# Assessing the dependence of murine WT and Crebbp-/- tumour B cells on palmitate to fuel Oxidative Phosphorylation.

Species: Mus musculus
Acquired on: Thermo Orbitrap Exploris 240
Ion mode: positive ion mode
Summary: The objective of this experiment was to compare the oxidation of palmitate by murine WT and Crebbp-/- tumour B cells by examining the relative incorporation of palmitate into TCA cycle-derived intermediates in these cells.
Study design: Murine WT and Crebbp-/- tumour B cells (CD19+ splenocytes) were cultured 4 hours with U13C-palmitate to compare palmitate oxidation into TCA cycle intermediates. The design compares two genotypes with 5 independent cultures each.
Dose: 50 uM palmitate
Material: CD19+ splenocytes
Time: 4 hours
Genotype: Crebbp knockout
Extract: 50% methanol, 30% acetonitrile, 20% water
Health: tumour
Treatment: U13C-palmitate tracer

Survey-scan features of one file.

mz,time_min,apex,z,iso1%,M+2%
120.081,3.64,9.1e5,1,9,-
167.090,3.64,6.3e5,1,5,-
189.073,3.64,2.1e5,-,-,-
377.174,3.64,2.0e5,-,-,-
149.060,3.66,9.0e4,-,-,-
548.297,3.67,1.2e5,1,29,-
229.199,3.67,6.1e4,-,-,-
194.085,3.69,8.0e5,-,-,-
226.082,3.69,9.9e4,-,-,-
103.087,3.70,9.4e5,-,-,-
404.185,3.70,1.7e5,1,31,-
147.092,3.74,1.0e6,-,-,-
98.071,3.75,5.6e5,-,-,-
101.071,3.75,2.2e5,-,-,-
319.055,3.75,1.1e5,-,-,-
530.142,3.77,6.1e4,-,-,-
298.115,3.78,6.1e4,-,-,-
253.264,3.80,1.3e5,1,20,-
383.160,3.81,7.6e4,-,-,-
98.071,3.83,8.4e5,-,-,-
124.087,3.83,3.0e5,-,-,-
140.082,3.83,8.2e4,-,-,-
266.233,3.83,6.1e4,-,-,-
103.087,3.85,1.0e6,-,-,-
95.061,3.85,8.4e5,-,-,-
101.071,3.85,2.2e5,-,-,-
87.055,3.85,7.9e4,-,-,-
150.128,3.89,4.9e5,-,-,-
239.098,3.89,7.6e4,-,-,-
573.174,3.91,1.0e5,-,-,-
194.085,3.92,9.2e5,-,-,-
212.100,3.92,5.1e5,-,-,-
212.107,3.92,6.8e4,-,-,-
225.148,3.92,5.3e4,-,-,-
362.086,3.94,1.0e5,-,-,-
137.046,3.95,3.5e5,-,-,-
240.106,3.95,1.3e5,-,-,-
239.097,3.95,1.2e5,-,-,-
283.070,3.95,9.3e4,-,-,-
255.232,3.95,8.9e4,-,-,-
344.165,3.95,6.6e4,-,-,-
577.720,3.95,6.5e4,-,-,-
458.670,3.97,8.4e4,-,-,-
239.116,3.97,5.8e4,-,-,-
420.332,3.97,5.3e4,-,-,-
85.076,3.99,1.1e6,-,-,-
118.086,3.99,8.8e5,-,-,-
103.087,3.99,7.8e5,-,-,-
98.071,3.99,4.7e5,-,-,-
124.087,3.99,1.5e5,-,-,-
239.112,3.99,1.4e5,-,-,-
277.062,4.00,2.8e5,1,10,-
683.264,4.00,2.5e5,1,27,-
432.183,4.00,1.5e5,1,21,-
240.103,4.00,1.2e5,-,-,-
715.304,4.00,7.3e4,-,-,-
564.214,4.00,5.7e4,-,-,-
421.057,4.00,5.3e4,-,-,-
499.187,4.02,3.3e5,1,27,-
212.090,4.02,3.0e5,-,-,-
511.108,4.02,6.9e4,-,-,-
186.124,4.03,3.3e5,-,-,-
710.275,4.03,2.5e5,1,32,-
688.293,4.03,1.6e5,-,-,-
737.286,4.03,7.3e4,-,-,-
472.176,4.05,6.2e5,1,17,9
409.212,4.05,5.8e5,1,20,-
212.105,4.05,1.1e5,-,-,-
661.282,4.05,7.0e4,-,-,-
133.079,4.05,6.1e4,-,-,-
194.085,4.06,9.3e5,-,-,-
212.099,4.06,8.6e5,-,-,-
88.076,4.06,3.2e5,-,-,-
263.084,4.06,7.7e4,-,-,-
144.102,4.06,7.4e4,-,-,-
218.139,4.06,5.4e4,-,-,-
239.098,4.08,1.6e5,-,-,-
98.071,4.08,1.5e5,-,-,-
466.197,4.08,8.8e4,-,-,-
370.201,4.11,3.6e5,1,18,-
372.319,4.12,5.1e4,-,-,-
212.088,4.14,3.2e5,-,-,-
228.098,4.14,1.4e5,-,-,-
439.186,4.14,1.1e5,-,-,-
112.051,4.16,3.3e5,-,-,-
212.084,4.16,1.2e5,-,-,-
86.097,4.19,8.6e5,-,-,-
194.085,4.20,1.0e6,-,-,-
262.165,4.20,1.5e5,-,-,-
146.082,4.20,5.7e4,-,-,-
76.076,4.22,8.9e4,-,-,-
130.050,4.23,1.2e5,-,-,-
95.061,4.25,8.9e5,-,-,-
188.201,4.25,9.8e4,-,-,-
196.080,4.26,5.5e4,-,-,-
444.271,4.28,5.9e4,-,-,-
241.079,4.28,5.9e4,-,-,-
330.126,4.30,2.3e5,-,-,-
219.098,4.30,1.5e5,-,-,-
213.101,4.30,1.2e5,-,-,-
197.154,4.30,6.1e4,-,-,-
133.099,4.30,5.4e4,-,-,-
103.087,4.31,6.9e5,-,-,-
101.071,4.31,2.8e5,-,-,-
119.039,4.31,1.2e5,-,-,-
87.055,4.31,8.0e4,-,-,-
134.106,4.31,6.6e4,-,-,-
204.117,4.33,1.9e5,-,-,-
87.100,4.33,9.1e4,-,-,-
212.090,4.34,3.5e5,-,-,-
425.188,4.34,6.2e4,-,-,-
251.201,4.34,5.8e4,-,-,-
179.064,4.34,5.6e4,-,-,-
194.084,4.36,9.6e5,-,-,-
95.061,4.36,9.0e5,-,-,-
209.128,4.36,5.4e4,-,-,-
212.110,4.36,5.3e4,-,-,-
162.076,4.39,9.7e5,1,7,-
185.117,4.39,5.8e4,-,-,-
95.060,4.42,9.2e5,-,-,-
103.087,4.42,8.3e5,-,-,-
150.128,4.42,5.5e5,-,-,-
227.200,4.42,7.3e4,-,-,-
199.169,4.42,5.7e4,-,-,-
527.157,4.42,5.7e4,-,-,-
468.390,4.42,5.3e4,-,-,-
536.141,4.42,5.2e4,-,-,-
216.098,4.43,5.1e5,1,15,-
215.094,4.43,1.5e5,-,-,-
116.071,4.43,1.0e5,-,-,-
118.084,4.43,9.9e4,-,-,-
212.105,4.43,7.2e4,-,-,-
102.091,4.43,6.0e4,-,-,-
168.096,4.43,5.1e4,-,-,-
204.116,4.45,4.5e5,-,-,-
204.133,4.45,1.2e5,-,-,-
206.123,4.45,9.4e4,-,-,-
394.046,4.45,7.5e4,-,-,-
316.069,4.45,7.5e4,-,-,-
162.076,4.47,9.0e5,-,-,-
179.005,4.47,7.8e4,-,-,-
203.085,4.47,5.9e4,-,-,-
204.142,4.47,5.7e4,-,-,-
204.114,4.48,2.0e5,-,-,-
206.138,4.48,9.5e4,-,-,-
145.050,4.48,9.1e4,-,-,-
550.709,4.48,6.8e4,-,-,-
204.129,4.50,5.6e5,-,-,-
85.076,4.50,4.8e5,-,-,-
85.029,4.50,1.2e5,-,-,-
207.127,4.50,9.1e4,-,-,-
204.163,4.50,9.0e4,-,-,-
338.342,4.50,5.6e4,-,-,-
364.342,4.50,5.5e4,-,-,-
239.164,4.50,5.3e4,-,-,-
759.222,4.50,5.2e4,-,-,-
101.071,4.51,8.1e5,-,-,-
110.071,4.51,4.0e5,-,-,-
128.082,4.51,3.5e5,-,-,-
126.103,4.51,3.2e5,-,-,-
140.082,4.51,1.9e5,-,-,-
87.055,4.51,1.8e5,-,-,-
142.097,4.51,7.2e4,-,-,-
136.087,4.51,6.4e4,-,-,-
194.084,4.53,8.0e5,-,-,-
190.107,4.53,2.8e5,-,-,-
206.135,4.53,1.5e5,-,-,-
226.994,4.53,6.7e4,-,-,-
127.073,4.54,1.3e5,-,-,-
206.136,4.54,1.1e5,-,-,-
119.083,4.54,1.0e5,-,-,-
216.159,4.54,7.4e4,-,-,-
198.128,4.54,6.2e4,-,-,-
205.120,4.56,3.1e5,-,-,-
251.185,4.56,6.8e4,-,-,-
271.227,4.56,5.1e4,-,-,-
103.087,4.58,9.4e5,-,-,-
204.131,4.58,2.3e5,-,-,-
104.107,4.58,1.2e5,-,-,-
189.087,4.58,1.0e5,-,-,-
204.103,4.58,5.6e4,-,-,-
204.145,4.58,5.5e4,-,-,-
204.164,4.59,8.2e4,-,-,-
242.158,4.59,6.1e4,-,-,-
253.180,4.59,5.7e4,-,-,-
371.237,4.61,5.4e4,-,-,-
194.084,4.62,7.1e5,-,-,-
186.124,4.62,4.1e5,-,-,-
212.088,4.62,2.5e5,-,-,-
103.087,4.64,1.0e6,-,-,-
195.123,4.64,8.1e4,-,-,-
98.071,4.67,6.6e5,-,-,-
124.087,4.67,2.9e5,-,-,-
101.071,4.67,2.7e5,-,-,-
191.094,4.67,5.9e4,-,-,-
175.133,4.67,5.5e4,-,-,-
215.094,4.68,1.0e5,-,-,-
235.165,4.68,9.2e4,-,-,-
210.079,4.68,5.8e4,-,-,-
239.149,4.68,5.6e4,-,-,-
212.099,4.70,7.4e5,-,-,-
514.312,4.70,3.9e5,1,27,-
526.431,4.70,6.1e4,-,-,-
295.227,4.70,5.4e4,-,-,-
256.166,4.70,5.2e4,-,-,-
186.124,4.72,4.1e5,-,-,-
343.190,4.72,3.5e5,1,19,-
212.089,4.72,2.8e5,-,-,-
235.092,4.72,2.3e5,-,-,-
103.050,4.72,2.1e5,-,-,-
371.218,4.72,6.7e4,-,-,-
217.082,4.72,6.0e4,-,-,-
189.139,4.72,5.2e4,-,-,-
207.133,4.73,2.7e5,-,-,-
147.092,4.75,1.1e6,-,-,-
366.187,4.75,5.3e5,1,17,-
370.234,4.75,1.9e5,-,-,-
164.092,4.75,1.7e5,-,-,-
273.048,4.75,8.1e4,-,-,-
132.099,4.75,8.0e4,-,-,-
257.074,4.76,3.7e5,1,11,-
252.119,4.76,1.3e5,-,-,-
291.070,4.76,6.7e4,-,-,-
468.162,4.76,5.8e4,-,-,-
251.091,4.76,5.4e4,-,-,-
338.156,4.78,2.4e5,-,-,-
137.046,4.78,1.0e5,-,-,-
251.124,4.78,9.0e4,-,-,-
269.088,4.79,1.1e5,-,-,-
242.223,4.79,8.0e4,-,-,-
384.143,4.81,6.4e4,-,-,-
212.052,4.81,6.2e4,-,-,-
101.071,4.82,6.3e5,-,-,-
128.082,4.82,2.7e5,-,-,-
87.055,4.82,2.1e5,-,-,-
126.103,4.82,2.0e5,-,-,-
172.072,4.82,1.5e5,-,-,-
114.066,4.82,5.5e4,-,-,-
383.160,4.86,1.1e5,-,-,-
339.170,4.86,8.0e4,-,-,-
194.085,4.87,1.1e6,-,-,-
194.118,4.87,1.0e6,-,-,-
95.061,4.87,9.8e5,-,-,-
186.124,4.87,4.7e5,-,-,-
218.139,4.87,5.8e4,-,-,-
420.332,4.87,5.7e4,-,-,-
133.032,4.90,4.3e5,-,-,-
104.053,4.90,2.1e5,-,-,-
361.146,4.90,2.0e5,-,-,-
85.076,4.95,9.2e5,-,-,-
103.087,4.95,5.5e5,-,-,-
98.071,4.95,5.2e5,-,-,-
124.087,4.95,1.9e5,-,-,-
532.269,4.95,9.7e4,-,-,-
194.085,4.96,9.2e5,-,-,-
190.107,4.98,3.4e5,-,-,-
186.124,5.00,4.7e5,-,-,-
123.055,5.00,9.7e4,-,-,-
100.078,5.00,5.2e4,-,-,-
405.199,5.07,2.2e5,-,-,-
172.116,5.11,4.2e5,-,-,-
85.076,5.14,9.0e5,-,-,-
118.086,5.14,6.1e5,-,-,-
103.087,5.14,5.5e5,-,-,-
124.087,5.14,3.3e5,-,-,-
101.071,5.14,1.5e5,-,-,-
176.128,5.14,1.3e5,-,-,-
139.050,5.17,5.1e5,1,7,-
146.980,5.17,5.5e4,-,-,-
329.005,5.18,9.0e4,-,-,-
159.092,5.18,8.1e4,-,-,-
406.203,5.18,5.7e4,-,-,-
416.185,5.20,4.5e5,1,21,-
176.092,5.20,7.6e4,-,-,-
486.281,5.21,2.1e5,1,28,-
138.055,5.21,1.3e5,-,-,-
194.118,5.25,1.0e6,-,-,-
186.124,5.25,4.6e5,-,-,-
126.103,5.28,1.4e5,-,-,-
104.072,5.28,1.1e5,-,-,-
100.078,5.28,1.0e5,-,-,-
140.082,5.28,7.3e4,-,-,-
98.071,5.29,1.1e6,-,-,-
124.087,5.29,3.8e5,-,-,-
101.071,5.29,2.3e5,-,-,-
122.071,5.29,1.4e5,-,-,-
87.055,5.29,6.7e4,-,-,-
383.205,5.31,1.0e5,-,-,-
186.124,5.36,5.4e5,-,-,-
166.086,5.36,2.3e5,-,-,-
382.201,5.37,5.7e5,-,-,-
212.088,5.37,3.1e5,-,-,-
86.060,5.39,2.7e5,-,-,-
85.076,5.42,7.1e5,-,-,-
103.087,5.42,6.1e5,-,-,-
316.162,5.42,1.0e5,-,-,-
244.093,5.43,2.8e5,1,17,-
112.051,5.43,1.2e5,-,-,-
455.181,5.45,2.1e5,1,21,-
175.123,5.46,1.0e6,-,-,-
171.108,5.46,5.7e4,-,-,-
315.159,5.48,8.2e5,-,-,-
261.145,5.48,8.0e4,-,-,-
278.160,5.48,5.7e4,-,-,-
90.055,5.48,5.2e4,-,-,-
175.133,5.51,5.5e4,-,-,-
657.256,5.53,5.8e4,-,-,-
212.115,5.56,5.7e4,-,-,-
127.050,5.57,9.0e5,1,7,-
186.124,5.57,5.2e5,-,-,-
406.222,5.57,6.2e4,-,-,-
166.975,5.57,5.6e4,-,-,-
256.059,5.59,6.9e4,-,-,-
98.071,5.62,6.3e5,-,-,-
124.087,5.62,1.8e5,-,-,-
405.173,5.64,8.3e4,-,-,-
125.130,5.65,5.0e5,-,-,-
166.107,5.65,2.1e5,-,-,-
198.124,5.65,8.5e4,-,-,-
116.071,5.67,3.1e5,-,-,-
166.072,5.67,2.3e5,-,-,-
401.195,5.67,8.1e4,-,-,-
264.159,5.67,5.5e4,-,-,-
329.174,5.67,5.4e4,-,-,-
281.150,5.68,6.1e4,-,-,-
338.156,5.70,1.3e5,-,-,-
173.092,5.70,9.5e4,-,-,-
186.124,5.71,7.0e5,-,-,-
204.123,5.71,3.5e5,-,-,-
468.162,5.71,2.5e5,1,24,-
103.050,5.71,2.3e5,-,-,-
380.174,5.71,1.2e5,-,-,-
206.130,5.71,9.9e4,-,-,-
381.188,5.71,8.0e4,-,-,-
172.110,5.71,5.4e4,-,-,-
340.619,5.71,5.3e4,-,-,-
95.061,5.73,1.1e6,-,-,-
257.074,5.73,6.4e5,1,12,-
360.222,5.73,6.4e5,1,15,-
212.088,5.73,5.8e5,-,-,-
190.107,5.73,4.5e5,-,-,-
424.187,5.73,3.8e5,-,-,-
235.092,5.73,1.7e5,-,-,-
210.112,5.73,1.4e5,-,-,-
505.222,5.73,1.4e5,-,-,-
506.206,5.73,1.1e5,-,-,-
204.114,5.73,9.9e4,-,-,-
226.993,5.73,6.7e4,-,-,-
300.144,5.73,5.4e4,-,-,-
168.096,5.73,5.2e4,-,-,-
194.118,5.75,1.1e6,-,-,-
72.081,5.75,4.3e5,-,-,-
166.072,5.75,3.8e5,-,-,-
273.048,5.75,1.0e5,-,-,-
126.156,5.75,7.7e4,-,-,-
439.211,5.75,7.4e4,-,-,-
215.158,5.75,7.2e4,-,-,-
196.097,5.75,6.8e4,-,-,-
352.171,5.75,5.7e4,-,-,-
438.258,5.75,5.5e4,-,-,-
316.285,5.75,5.5e4,-,-,-
147.092,5.76,6.8e5,-,-,-
422.185,5.76,1.4e5,-,-,-
212.138,5.76,1.1e5,-,-,-
438.179,5.76,8.5e4,-,-,-
500.297,5.76,6.4e4,-,-,-
337.224,5.78,7.8e5,1,14,6
250.051,5.78,3.9e5,1,10,-
446.169,5.78,1.9e5,-,-,-
578.274,5.78,1.5e5,1,37,-
410.184,5.78,7.1e4,-,-,-
513.326,5.78,6.9e4,-,-,-
97.040,5.78,6.2e4,-,-,-
136.087,5.78,5.4e4,-,-,-
330.239,5.78,5.3e4,-,-,-
280.121,5.79,3.0e5,1,13,-
79.125,5.79,2.5e5,-,-,-
118.077,5.79,2.3e5,-,-,-
438.305,5.79,8.1e4,-,-,-
336.148,5.79,8.0e4,-,-,-
290.072,5.79,6.7e4,-,-,-
342.202,5.79,6.4e4,-,-,-
447.692,5.79,5.4e4,-,-,-
372.319,5.79,5.2e4,-,-,-
508.347,5.81,8.8e5,1,26,5
364.268,5.81,3.1e5,1,21,-
130.086,5.81,1.5e5,-,-,-
394.190,5.81,1.3e5,-,-,-
447.161,5.81,1.2e5,-,-,-
421.200,5.81,1.1e5,-,-,-
167.163,5.81,9.8e4,-,-,-
615.262,5.81,8.8e4,-,-,-
445.666,5.81,8.6e4,-,-,-
154.086,5.81,7.7e4,-,-,-
170.100,5.81,7.1e4,-,-,-
168.087,5.81,6.7e4,-,-,-
519.176,5.81,6.0e4,-,-,-
225.148,5.81,5.6e4,-,-,-
81.128,5.81,5.4e4,-,-,-
98.071,5.82,3.3e5,-,-,-
